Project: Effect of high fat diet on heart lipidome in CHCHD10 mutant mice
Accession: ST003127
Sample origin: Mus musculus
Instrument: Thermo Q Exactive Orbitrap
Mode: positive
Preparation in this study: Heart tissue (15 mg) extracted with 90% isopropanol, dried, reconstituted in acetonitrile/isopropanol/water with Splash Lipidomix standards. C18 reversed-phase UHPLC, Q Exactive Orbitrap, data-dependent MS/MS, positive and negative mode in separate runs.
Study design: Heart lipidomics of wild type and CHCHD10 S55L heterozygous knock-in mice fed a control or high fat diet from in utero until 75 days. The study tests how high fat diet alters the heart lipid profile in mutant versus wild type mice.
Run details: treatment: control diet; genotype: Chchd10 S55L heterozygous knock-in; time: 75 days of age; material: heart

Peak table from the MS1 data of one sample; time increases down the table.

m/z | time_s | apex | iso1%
907.348 | 501 | 5.7e6 | 59
986.487 | 501 | 2.5e6 | 62
923.322 | 501 | 1.9e6 | 60
929.404 | 501 | 9.6e5 | -
943.420 | 501 | 5.2e5 | -
930.425 | 502 | 4.1e6 | 62
972.472 | 502 | 1.4e6 | 63
944.440 | 502 | 4.9e5 | 70
958.456 | 502 | 4.7e5 | 61
812.541 | 502 | 3.2e5 | 53
564.446 | 505 | 3.2e6 | 32
790.558 | 505 | 2.4e6 | 49
874.580 | 506 | 3.1e5 | 62
836.600 | 507 | 7.9e5 | 49
448.296 | 507 | 5.0e5 | 22
509.345 | 507 | 4.3e5 | 33
535.360 | 507 | 3.0e5 | -
757.648 | 507 | 2.9e5 | 47
466.329 | 508 | 2.8e6 | 26
488.311 | 508 | 6.6e5 | 24
386.325 | 510 | 1.5e6 | 24
786.601 | 510 | 4.0e5 | 44
379.282 | 512 | 4.1e5 | 24
520.421 | 516 | 1.7e6 | 33
326.378 | 521 | 1.1e6 | 25
431.384 | 523 | 5.1e5 | 29
790.558 | 525 | 2.7e6 | 46
312.362 | 525 | 1.3e6 | 24
408.308 | 525 | 8.0e5 | 23
628.195 | 525 | 6.9e5 | 57
812.541 | 525 | 4.5e5 | 48
424.282 | 525 | 3.6e5 | 29
394.216 | 525 | 3.0e5 | 22
539.334 | 526 | 5.4e5 | 29
582.436 | 526 | 3.9e5 | 39
523.360 | 527 | 3.3e6 | -
518.405 | 527 | 2.3e6 | 32
495.365 | 527 | 8.1e5 | 33
814.558 | 527 | 5.1e5 | 56
313.273 | 527 | 5.0e5 | 19
483.368 | 527 | 4.9e5 | 25
816.574 | 527 | 4.8e5 | 49
490.410 | 527 | 4.2e5 | 37
455.373 | 527 | 3.4e5 | 30
546.437 | 527 | 3.3e5 | 33
339.289 | 527 | 3.0e5 | 23
517.367 | 528 | 6.2e5 | 31
387.304 | 528 | 4.0e5 | 25
968.227 | 528 | 3.3e5 | 36
476.395 | 529 | 6.4e5 | 27
539.349 | 531 | 6.5e5 | 35
552.402 | 531 | 5.1e5 | 32
788.543 | 532 | 1.8e6 | 49
830.554 | 532 | 4.4e5 | 53
549.376 | 534 | 1.3e6 | 34
544.421 | 536 | 1.2e6 | 35
521.381 | 536 | 4.7e5 | 33
565.365 | 537 | 2.3e6 | 33
543.383 | 537 | 1.5e6 | 34
413.320 | 537 | 8.6e5 | 24
581.339 | 537 | 5.2e5 | 34
786.597 | 542 | 3.3e5 | 44
355.332 | 543 | 3.1e5 | 23
334.310 | 546 | 7.5e5 | 23
858.585 | 547 | 3.5e5 | 54
552.403 | 549 | 4.4e6 | 32
788.543 | 549 | 1.5e6 | 48
574.384 | 549 | 3.3e5 | 36
742.568 | 552 | 3.5e5 | 45
493.350 | 553 | 3.0e5 | 26
511.283 | 557 | 3.5e5 | 28
552.310 | 557 | 2.9e5 | 30
393.298 | 562 | 3.8e5 | 25
698.542 | 563 | 4.2e5 | 46
856.570 | 567 | 3.5e5 | 55
569.435 | 569 | 3.7e5 | 49
328.321 | 571 | 1.6e6 | 22
368.425 | 573 | 1.4e6 | 27
342.373 | 574 | 1.6e6 | 26
654.515 | 576 | 5.8e5 | 34
665.496 | 578 | 3.8e5 | 51
507.366 | 583 | 1.0e6 | 30
502.410 | 583 | 8.1e5 | 33
523.340 | 583 | 3.6e5 | 33
691.512 | 588 | 5.7e5 | 41
610.489 | 589 | 4.9e5 | 35
686.556 | 589 | 3.4e5 | 44
533.381 | 590 | 1.1e6 | 32
528.426 | 590 | 9.8e5 | 33
549.356 | 590 | 3.9e5 | 35
566.463 | 605 | 3.5e5 | 37
310.310 | 609 | 1.4e6 | 21
684.540 | 609 | 4.3e5 | 46
689.496 | 609 | 4.0e5 | 45
820.548 | 610 | 6.2e5 | 56
538.423 | 612 | 4.2e5 | 36
996.259 | 612 | 3.3e5 | 42
788.543 | 613 | 3.5e5 | 49
510.451 | 615 | 6.5e5 | 35
702.213 | 619 | 4.4e5 | 65
774.563 | 620 | 2.6e6 | 48
484.436 | 620 | 1.0e6 | 31
822.563 | 620 | 8.7e5 | 47
796.546 | 620 | 7.0e5 | 44
756.553 | 620 | 4.0e5 | 46
786.600 | 620 | 3.8e5 | 49
800.579 | 621 | 1.3e6 | 49
840.572 | 624 | 5.1e5 | 50
818.589 | 625 | 2.3e6 | 46
666.530 | 625 | 6.6e5 | 43
672.506 | 626 | 9.1e5 | 53
644.510 | 626 | 5.8e5 | 42
367.336 | 626 | 5.3e5 | 30
671.485 | 628 | 4.9e5 | -
677.460 | 628 | 4.0e5 | 38
336.326 | 630 | 4.9e6 | 24
494.360 | 630 | 2.9e5 | -
319.299 | 631 | 8.7e5 | 21
772.548 | 632 | 1.4e6 | 46
798.563 | 636 | 7.1e5 | 52
796.548 | 637 | 5.7e5 | 53
816.574 | 639 | 1.1e6 | 51
354.409 | 640 | 2.9e6 | 26
413.266 | 640 | 5.9e5 | 29
391.284 | 641 | 1.2e6 | 29
551.392 | 641 | 6.8e5 | 38
546.436 | 641 | 5.6e5 | 40
340.393 | 642 | 3.1e6 | 25
774.563 | 642 | 1.0e6 | 46
401.341 | 646 | 1.0e6 | 31
326.378 | 650 | 7.4e5 | 26
567.381 | 651 | 3.4e5 | 33
593.396 | 652 | 4.4e5 | 35
571.414 | 652 | 2.9e5 | 41
393.297 | 657 | 7.7e5 | 25
816.574 | 660 | 9.3e5 | 48
772.548 | 666 | 9.8e5 | 49
580.434 | 672 | 9.1e5 | 33
473.318 | 676 | 1.3e6 | 33
574.438 | 676 | 3.6e5 | 37
836.543 | 685 | 5.2e5 | 55
925.520 | 686 | 8.5e5 | 52
841.499 | 686 | 3.1e5 | 56
947.501 | 687 | 4.4e5 | 50
656.510 | 692 | 3.0e5 | 46
530.441 | 708 | 3.1e5 | 36
535.397 | 709 | 4.0e5 | 30
370.404 | 714 | 4.1e6 | 25
812.543 | 714 | 3.5e5 | 49
856.511 | 716 | 1.5e6 | 54
878.493 | 716 | 4.2e5 | 58
776.578 | 716 | 3.9e5 | 46
606.476 | 718 | 6.4e5 | 30
852.553 | 727 | 3.8e5 | 51
776.231 | 728 | 3.8e5 | 68
775.567 | 728 | 3.5e5 | -
788.543 | 735 | 1.4e6 | 48
337.273 | 735 | 1.2e6 | 23
793.498 | 735 | 1.1e6 | 45
771.516 | 735 | 6.3e5 | 42
815.479 | 735 | 4.8e5 | 47
802.594 | 743 | 1.4e6 | 46
784.583 | 744 | 3.0e5 | 67
282.278 | 746 | 6.2e5 | 12
422.293 | 746 | 4.7e5 | 45
649.659 | 746 | 3.9e5 | 50
355.367 | 746 | 3.2e5 | -
360.323 | 747 | 1.6e6 | 26
303.304 | 747 | 1.4e6 | 25
312.325 | 747 | 5.4e5 | -
876.474 | 747 | 4.0e5 | -
547.519 | 749 | 8.3e5 | 39
832.510 | 750 | 2.8e6 | 60
854.492 | 750 | 9.2e5 | 53
512.466 | 754 | 5.1e5 | 39
774.563 | 757 | 8.5e5 | 46
612.162 | 757 | 3.7e5 | 50
647.484 | 758 | 7.0e5 | 44
700.535 | 758 | 3.2e5 | 46
828.552 | 760 | 3.6e6 | 53
673.500 | 760 | 1.1e6 | 47
419.315 | 760 | 6.3e5 | -
858.526 | 760 | 2.9e5 | 54
800.578 | 761 | 1.7e6 | 51
668.545 | 761 | 1.6e6 | 46
645.469 | 761 | 1.1e6 | 41
826.594 | 761 | 1.0e6 | 50
666.529 | 761 | 7.9e5 | 47
640.514 | 761 | 7.7e5 | 44
642.530 | 761 | 7.7e5 | 38
605.476 | 761 | 6.9e5 | 43
850.535 | 761 | 4.2e5 | 60
822.564 | 761 | 3.4e5 | 49
798.563 | 763 | 8.4e5 | 51
824.578 | 765 | 8.0e5 | 47
830.559 | 765 | 5.4e5 | -
778.537 | 766 | 7.1e5 | 46
552.196 | 766 | 3.0e5 | 49
796.547 | 767 | 5.4e5 | 54
802.594 | 768 | 1.1e6 | 48
631.492 | 769 | 4.2e5 | 47
441.297 | 771 | 3.3e5 | -
728.521 | 776 | 4.8e5 | 41
612.162 | 776 | 3.6e5 | 52
808.511 | 778 | 4.0e5 | 54
900.551 | 780 | 9.6e5 | 54
645.469 | 780 | 9.6e5 | 41
640.514 | 780 | 5.4e5 | 40
838.558 | 782 | 9.0e5 | 53
843.513 | 782 | 5.0e5 | 60
339.289 | 782 | 3.1e5 | -
869.371 | 783 | 2.6e6 | 57
891.353 | 783 | 1.6e6 | 59
970.492 | 783 | 1.4e6 | 67
886.398 | 783 | 1.1e6 | 62
914.430 | 783 | 9.2e5 | 61
907.327 | 783 | 9.1e5 | 58
913.409 | 783 | 3.2e5 | -
956.476 | 784 | 6.3e5 | 65
927.534 | 788 | 4.7e5 | -
1169.714 | 788 | 4.5e5 | 70
312.325 | 789 | 2.1e6 | 21
854.568 | 789 | 3.3e5 | -
671.485 | 790 | 1.1e6 | 39
754.537 | 791 | 1.3e6 | 46
687.458 | 791 | 3.5e5 | 45
1153.719 | 795 | 1.1e6 | 62
1175.701 | 795 | 6.1e5 | 60
717.553 | 796 | 4.0e5 | 39
800.578 | 798 | 8.9e5 | 50
786.506 | 800 | 9.7e5 | 49
769.498 | 807 | 4.2e5 | 42
764.544 | 807 | 3.4e5 | 46
800.518 | 811 | 7.4e5 | 48
653.474 | 814 | 3.8e5 | 47
814.558 | 815 | 5.6e5 | 49
819.512 | 815 | 4.5e5 | 53
1179.734 | 815 | 4.0e5 | 57
452.518 | 816 | 5.4e5 | 37
812.557 | 816 | 3.0e5 | 54
876.549 | 817 | 2.9e6 | 56
608.464 | 817 | 1.9e6 | 38
961.527 | 817 | 4.4e5 | 57
907.525 | 817 | 3.9e5 | 32
783.562 | 817 | 3.8e5 | -
884.540 | 818 | 1.7e6 | 59
802.534 | 818 | 1.1e6 | 54
892.523 | 818 | 5.8e5 | 66
906.520 | 821 | 7.0e5 | -
883.531 | 823 | 5.1e5 | -
326.341 | 823 | 4.6e5 | 23
826.534 | 824 | 2.6e6 | 52
900.557 | 824 | 1.4e6 | 49
905.513 | 824 | 1.0e6 | -
623.502 | 824 | 9.6e5 | 44
842.507 | 824 | 5.6e5 | 53
599.502 | 824 | 4.1e5 | 42
671.485 | 824 | 4.0e5 | -
927.494 | 824 | 4.0e5 | -
788.543 | 824 | 3.9e5 | 61
640.513 | 826 | 4.7e5 | 42
836.520 | 827 | 6.4e5 | 59
798.563 | 827 | 4.4e5 | -
880.583 | 828 | 1.6e6 | 62
645.469 | 828 | 3.5e5 | -
675.542 | 829 | 5.3e6 | 41
678.505 | 830 | 1.2e6 | 40
697.524 | 830 | 6.8e5 | 45
926.574 | 833 | 6.9e5 | 56
649.519 | 833 | 4.1e5 | 45
931.529 | 834 | 4.1e5 | 62
776.578 | 835 | 4.4e5 | 44
755.519 | 836 | 3.4e5 | 65
790.558 | 838 | 4.8e6 | 45
795.513 | 838 | 4.1e6 | 49
339.288 | 838 | 2.5e6 | 26
773.531 | 838 | 2.4e6 | 44
337.273 | 838 | 2.2e6 | 22
817.494 | 838 | 1.3e6 | 54
666.529 | 839 | 6.4e5 | 50
811.482 | 840 | 5.9e5 | 44
590.480 | 841 | 3.1e5 | -
494.565 | 842 | 3.5e5 | 47
786.599 | 843 | 5.1e5 | -
763.508 | 843 | 3.5e5 | 36
726.502 | 843 | 3.1e5 | 40
704.520 | 845 | 3.4e6 | 39
547.471 | 845 | 2.9e5 | -
631.490 | 846 | 5.8e5 | 52
852.477 | 846 | 5.2e5 | 56
824.578 | 846 | 3.3e5 | -
827.598 | 846 | 3.1e5 | -
723.538 | 847 | 3.5e6 | 49
888.622 | 847 | 1.4e6 | -
776.517 | 847 | 8.1e5 | 67
662.472 | 847 | 6.2e5 | -
739.513 | 847 | 5.8e5 | 52
937.526 | 848 | 5.0e6 | 56
953.501 | 848 | 1.3e6 | 76
922.543 | 848 | 5.6e5 | -
910.506 | 849 | 1.1e6 | 53
932.493 | 849 | 8.5e5 | -
434.760 | 849 | 7.4e5 | -
849.541 | 849 | 6.8e5 | 163
853.052 | 850 | 4.3e6 | 22
830.673 | 850 | 3.2e6 | -
920.537 | 850 | 2.8e6 | -
856.509 | 850 | 1.3e6 | -
874.604 | 850 | 1.1e6 | -
841.553 | 852 | 1.2e6 | 104
788.517 | 852 | 6.6e5 | -
704.568 | 852 | 5.4e5 | -
768.552 | 853 | 8.9e5 | -
950.522 | 853 | 7.6e5 | -
921.543 | 854 | 1.6e6 | -
914.522 | 854 | 1.0e6 | -
989.537 | 854 | 7.5e5 | -
705.552 | 855 | 1.3e6 | 32
985.675 | 855 | 1.1e6 | 81
889.621 | 856 | 9.7e5 | -
875.609 | 856 | 5.0e5 | -
736.490 | 857 | 1.4e6 | -
435.263 | 857 | 4.3e5 | -
632.495 | 859 | 4.7e5 | -
675.543 | 860 | 3.5e5 | 65
903.493 | 861 | 1.5e6 | 51
737.491 | 861 | 4.5e5 | -
897.485 | 862 | 1.4e6 | 63
786.599 | 862 | 7.4e5 | -
774.565 | 862 | 5.7e5 | 45
788.614 | 862 | 3.5e5 | -
802.534 | 863 | 3.8e6 | 44
623.502 | 863 | 3.6e5 | -
818.508 | 864 | 7.8e5 | 67
338.341 | 866 | 4.5e5 | -
812.520 | 867 | 3.8e6 | 50
738.505 | 867 | 9.7e5 | 57
802.592 | 868 | 1.2e6 | 56
727.573 | 868 | 6.2e5 | 45
739.373 | 868 | 3.3e5 | 39
742.538 | 868 | 3.1e5 | 47
929.510 | 869 | 1.8e6 | 55
624.482 | 869 | 1.6e6 | 41
826.592 | 869 | 7.6e5 | 60
923.499 | 870 | 2.2e6 | 56
770.511 | 870 | 8.5e5 | 49
348.069 | 870 | 3.8e5 | -
945.484 | 870 | 3.5e5 | 66
607.455 | 870 | 2.9e5 | 53
800.460 | 871 | 9.2e5 | 50
840.573 | 871 | 7.4e5 | 55
930.603 | 871 | 4.6e5 | 49
991.481 | 871 | 3.9e5 | 38
724.543 | 871 | 3.8e5 | -
800.579 | 871 | 3.5e5 | 47
784.486 | 873 | 3.4e6 | 46
826.535 | 873 | 1.0e6 | 56
906.598 | 873 | 9.9e5 | 51
670.560 | 873 | 5.7e5 | 41
842.506 | 873 | 3.5e5 | 60
787.602 | 873 | 3.3e5 | -
941.467 | 873 | 3.1e5 | 60
688.490 | 874 | 1.0e6 | 43
768.492 | 874 | 9.1e5 | 48
806.469 | 874 | 6.3e5 | 41
693.445 | 874 | 4.4e5 | 37
928.589 | 874 | 3.8e5 | 53
880.583 | 875 | 5.4e6 | 56
752.518 | 875 | 3.4e6 | 51
573.487 | 875 | 4.5e5 | 41
816.576 | 875 | 3.0e5 | 55
650.498 | 877 | 5.9e5 | -
834.598 | 877 | 3.8e5 | -
837.495 | 877 | 3.6e5 | 56
675.515 | 878 | 5.2e5 | 43
429.372 | 881 | 4.8e6 | 35
631.489 | 882 | 5.9e5 | 46
592.501 | 883 | 3.6e5 | -
879.494 | 884 | 7.5e5 | 58
575.502 | 885 | 5.4e6 | 39
857.516 | 885 | 3.3e6 | 47
835.530 | 885 | 3.1e6 | 51
784.512 | 885 | 3.0e6 | 43
704.521 | 885 | 2.4e6 | 41
814.533 | 885 | 8.5e5 | 61
894.540 | 885 | 4.2e5 | -
873.482 | 887 | 6.1e5 | -
816.546 | 887 | 5.3e5 | -
804.046 | 887 | 4.2e5 | -
788.557 | 888 | 1.8e6 | 51
617.513 | 888 | 1.1e6 | -
863.510 | 888 | 7.6e5 | 64
687.182 | 888 | 4.7e5 | -
658.509 | 888 | 3.5e5 | -
662.946 | 888 | 3.1e5 | -
673.477 | 888 | 2.9e5 | -
794.508 | 889 | 2.1e6 | 45
817.558 | 889 | 7.6e5 | 100
591.497 | 889 | 6.6e5 | -
686.180 | 889 | 6.4e5 | -
